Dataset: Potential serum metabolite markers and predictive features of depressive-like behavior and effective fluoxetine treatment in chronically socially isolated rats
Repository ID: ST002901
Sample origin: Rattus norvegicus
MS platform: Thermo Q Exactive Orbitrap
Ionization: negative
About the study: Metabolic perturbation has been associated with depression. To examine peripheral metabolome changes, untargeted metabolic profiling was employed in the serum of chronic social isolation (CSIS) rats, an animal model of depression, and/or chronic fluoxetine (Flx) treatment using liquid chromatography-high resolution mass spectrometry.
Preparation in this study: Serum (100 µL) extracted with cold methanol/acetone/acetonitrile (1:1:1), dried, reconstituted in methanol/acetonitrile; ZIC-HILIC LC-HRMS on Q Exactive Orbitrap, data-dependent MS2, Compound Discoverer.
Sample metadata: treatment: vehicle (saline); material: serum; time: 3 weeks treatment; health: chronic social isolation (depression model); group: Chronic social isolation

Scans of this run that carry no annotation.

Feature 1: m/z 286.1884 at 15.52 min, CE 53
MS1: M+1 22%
53.011 0.406
56.084 0.413
91.972 0.588
91.977 0.631
284.095 0.545
286.187 1.000

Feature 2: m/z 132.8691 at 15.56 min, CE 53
55.673 0.087
56.056 0.087
59.210 0.090
83.794 0.099
86.198 0.100
132.869 1.000

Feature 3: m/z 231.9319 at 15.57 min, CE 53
52.061 0.645
53.520 0.689
66.131 0.846
73.638 0.805
93.841 0.843
99.927 1.000
136.809 0.877
194.707 0.955

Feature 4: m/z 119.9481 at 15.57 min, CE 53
50.269 0.159
60.553 0.155
61.988 1.000
81.826 0.162
81.949 0.164

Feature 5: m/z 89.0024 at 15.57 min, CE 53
71.014 1.000
87.009 0.623

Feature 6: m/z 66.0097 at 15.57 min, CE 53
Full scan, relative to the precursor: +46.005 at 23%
66.010 1.000

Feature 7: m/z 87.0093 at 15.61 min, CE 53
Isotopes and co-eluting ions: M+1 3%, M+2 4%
54.952 0.173
56.750 0.197
61.798 0.202
66.451 0.217
87.009 1.000

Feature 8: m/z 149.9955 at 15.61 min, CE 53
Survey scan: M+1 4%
50.201 0.682
56.690 0.779
61.311 0.755
80.512 0.791
100.448 0.825
110.152 1.000
145.482 0.858

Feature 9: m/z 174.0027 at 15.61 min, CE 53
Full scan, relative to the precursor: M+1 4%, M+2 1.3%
54.921 0.033
61.988 1.000
87.975 0.031
131.153 0.032

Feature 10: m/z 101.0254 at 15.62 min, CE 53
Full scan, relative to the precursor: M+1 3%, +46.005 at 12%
50.154 0.812
54.580 0.792
65.164 0.877
67.306 1.000
72.698 0.860

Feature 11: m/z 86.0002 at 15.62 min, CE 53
55.521 0.291
82.487 0.311
86.000 1.000

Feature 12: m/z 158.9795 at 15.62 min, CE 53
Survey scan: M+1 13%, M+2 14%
73.030 0.515
88.068 0.443
104.988 1.000
132.982 0.895

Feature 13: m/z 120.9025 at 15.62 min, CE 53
90.331 1.000
91.020 0.990
99.000 0.936

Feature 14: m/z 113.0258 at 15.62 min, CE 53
50.564 0.043
54.297 0.040
55.264 0.050
67.206 0.046
68.996 1.000
85.030 0.053
107.766 0.048

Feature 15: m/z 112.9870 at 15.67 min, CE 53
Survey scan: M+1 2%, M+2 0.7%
67.019 0.040
68.996 1.000
82.053 0.054
97.871 0.045

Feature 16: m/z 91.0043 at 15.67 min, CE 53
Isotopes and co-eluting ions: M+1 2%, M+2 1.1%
55.682 0.961
72.464 1.000
79.969 0.901

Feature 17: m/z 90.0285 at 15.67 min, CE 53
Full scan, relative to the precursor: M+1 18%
84.272 0.037
90.028 1.000

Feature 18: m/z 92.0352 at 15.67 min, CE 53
54.524 0.043
57.377 0.037
58.843 0.031
63.367 0.042
78.259 0.040
92.035 1.000

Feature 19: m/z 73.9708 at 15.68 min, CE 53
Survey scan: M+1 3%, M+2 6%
56.275 1.000

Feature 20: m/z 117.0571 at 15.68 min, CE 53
53.919 0.315
73.030 0.686
99.927 1.000

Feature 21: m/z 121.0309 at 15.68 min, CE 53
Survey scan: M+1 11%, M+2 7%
61.988 1.000
71.944 0.507
94.031 0.661
97.942 0.501

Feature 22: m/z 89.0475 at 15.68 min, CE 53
71.014 1.000
72.993 0.186
87.009 0.604

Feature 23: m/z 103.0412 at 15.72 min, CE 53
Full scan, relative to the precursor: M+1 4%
50.903 0.154
57.034 0.575
59.014 1.000
73.030 0.560
103.041 0.704

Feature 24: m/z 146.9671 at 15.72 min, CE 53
61.988 1.000
85.977 0.029
87.926 0.046
89.025 0.037
91.971 0.038
97.940 0.036
102.950 0.055

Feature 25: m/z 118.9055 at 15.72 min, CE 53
51.179 0.643
52.827 0.622
52.931 0.684
91.974 1.000
98.266 0.748

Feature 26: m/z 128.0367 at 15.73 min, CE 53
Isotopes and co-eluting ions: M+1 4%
55.383 0.836
58.395 0.760
59.530 0.722
63.837 0.722
73.821 0.783
79.745 0.871
97.501 0.891
101.047 0.758
128.037 1.000

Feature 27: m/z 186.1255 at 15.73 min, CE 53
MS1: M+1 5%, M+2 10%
85.971 0.511
142.925 0.493
168.115 1.000
186.125 0.892

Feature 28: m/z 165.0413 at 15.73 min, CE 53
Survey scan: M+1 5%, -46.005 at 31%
56.587 0.807
62.671 0.747
64.631 0.827
67.438 0.772
75.009 1.000
98.786 0.943
125.709 0.844

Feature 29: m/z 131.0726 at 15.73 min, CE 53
74.994 0.404
102.990 1.000
110.903 0.389
112.960 0.346
113.077 0.479
113.151 0.439
131.073 0.492

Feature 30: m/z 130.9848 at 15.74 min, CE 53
74.994 0.509
85.066 0.885
102.990 1.000

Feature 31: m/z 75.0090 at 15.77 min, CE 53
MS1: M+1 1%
57.109 0.060
59.440 0.059
66.395 0.065
75.009 1.000

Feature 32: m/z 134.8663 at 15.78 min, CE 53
75.009 0.299
101.083 0.110
134.867 1.000

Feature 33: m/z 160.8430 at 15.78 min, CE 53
51.051 0.143
59.014 0.189
73.030 0.339
132.982 0.213
160.843 1.000

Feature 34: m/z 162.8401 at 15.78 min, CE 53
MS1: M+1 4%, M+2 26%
54.441 0.087
82.670 0.104
162.840 1.000

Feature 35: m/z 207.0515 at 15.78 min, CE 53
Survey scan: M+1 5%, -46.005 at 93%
67.765 0.732
84.996 0.812
121.250 0.798
168.648 1.000

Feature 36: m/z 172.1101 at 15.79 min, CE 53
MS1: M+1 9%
56.099 0.247
79.212 0.263
79.309 0.273
83.393 0.289
89.658 0.249
172.111 1.000

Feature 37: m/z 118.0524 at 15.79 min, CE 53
50.934 0.948
53.955 0.926
61.931 0.867
74.025 1.000

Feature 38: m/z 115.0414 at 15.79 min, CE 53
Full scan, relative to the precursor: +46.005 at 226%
53.050 0.778
54.069 0.975
71.352 0.818
90.847 0.831
99.307 1.000

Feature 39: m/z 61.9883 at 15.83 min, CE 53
61.988 1.000

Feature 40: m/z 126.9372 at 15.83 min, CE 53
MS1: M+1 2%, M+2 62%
57.670 0.228
67.214 0.216
81.572 0.268
82.947 1.000
85.923 0.254
96.809 0.295
107.942 0.235

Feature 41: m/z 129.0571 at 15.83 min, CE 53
64.702 0.308
74.941 0.251
84.944 1.000
126.090 0.305

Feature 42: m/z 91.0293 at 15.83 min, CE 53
51.701 0.187
51.708 0.155
51.742 0.184
83.151 0.202
89.311 0.245
91.029 1.000

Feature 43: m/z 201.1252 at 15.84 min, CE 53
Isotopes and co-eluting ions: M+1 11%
58.508 0.260
58.682 0.307
89.025 0.571
106.276 0.317
159.261 0.333
201.125 1.000

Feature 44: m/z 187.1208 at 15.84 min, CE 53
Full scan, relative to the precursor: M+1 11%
85.081 0.128
145.099 1.000
175.087 0.129

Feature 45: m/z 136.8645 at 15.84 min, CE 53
65.901 0.228
91.974 0.362
93.036 1.000
136.864 0.767

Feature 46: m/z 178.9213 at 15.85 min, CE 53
57.605 0.696
60.501 0.687
82.834 0.825
114.581 0.772
116.861 0.881
123.196 1.000

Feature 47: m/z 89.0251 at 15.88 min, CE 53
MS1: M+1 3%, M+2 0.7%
71.014 0.032
87.009 0.019
89.025 1.000

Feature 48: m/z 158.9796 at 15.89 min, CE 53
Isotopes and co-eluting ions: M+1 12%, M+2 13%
55.402 0.104
56.136 0.105
58.275 0.111
66.519 0.105
68.398 0.124
102.990 1.000
130.984 0.989

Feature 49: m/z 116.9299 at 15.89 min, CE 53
73.030 0.280
91.975 0.369
99.927 1.000
116.930 0.852

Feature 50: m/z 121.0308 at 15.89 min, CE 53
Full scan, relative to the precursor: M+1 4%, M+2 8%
52.946 0.158
71.892 0.172
99.013 0.177
121.031 1.000

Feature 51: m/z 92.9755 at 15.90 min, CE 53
52.990 0.941
53.926 0.637
62.961 0.700
83.086 1.000

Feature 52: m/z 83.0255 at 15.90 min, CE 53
51.502 0.269
51.814 0.230
52.888 0.232
70.812 0.303
74.845 0.270
83.026 1.000

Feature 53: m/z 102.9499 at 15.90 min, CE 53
59.014 1.000
73.030 0.498
91.975 0.222

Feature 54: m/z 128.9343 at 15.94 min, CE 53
59.892 0.392
84.943 1.000
109.149 0.506

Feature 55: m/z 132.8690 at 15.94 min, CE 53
52.060 0.112
61.190 0.109
63.258 0.121
132.869 1.000

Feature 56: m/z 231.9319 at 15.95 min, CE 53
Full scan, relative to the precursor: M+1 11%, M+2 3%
70.058 0.247
99.927 1.000
103.067 0.275
175.994 0.268

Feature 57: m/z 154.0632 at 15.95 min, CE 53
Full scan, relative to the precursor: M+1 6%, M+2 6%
78.928 0.218
80.038 0.287
81.871 0.229
84.964 0.185
93.047 0.834
137.037 0.296
146.144 0.220
154.064 1.000

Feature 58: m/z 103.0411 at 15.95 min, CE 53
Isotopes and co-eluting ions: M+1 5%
58.984 1.000
64.095 0.965
70.394 0.984

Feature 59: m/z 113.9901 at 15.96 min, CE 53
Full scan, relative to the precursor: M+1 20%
52.283 0.735
57.709 0.896
64.746 0.895
67.624 0.916
70.018 1.000

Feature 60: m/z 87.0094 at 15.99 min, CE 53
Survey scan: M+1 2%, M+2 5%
50.916 0.133
75.742 0.145
76.210 0.132
87.009 1.000

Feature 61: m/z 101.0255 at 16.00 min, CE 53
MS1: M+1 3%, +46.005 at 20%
65.489 1.000
78.791 0.706
88.282 0.688
93.746 0.845

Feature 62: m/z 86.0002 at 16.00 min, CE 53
53.898 0.268
56.737 0.259
74.952 0.316
86.000 1.000

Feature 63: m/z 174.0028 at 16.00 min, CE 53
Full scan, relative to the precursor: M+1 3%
50.846 0.063
55.073 0.080
56.491 0.062
61.988 1.000
65.349 0.066
73.446 0.077
85.793 0.072
121.453 0.076
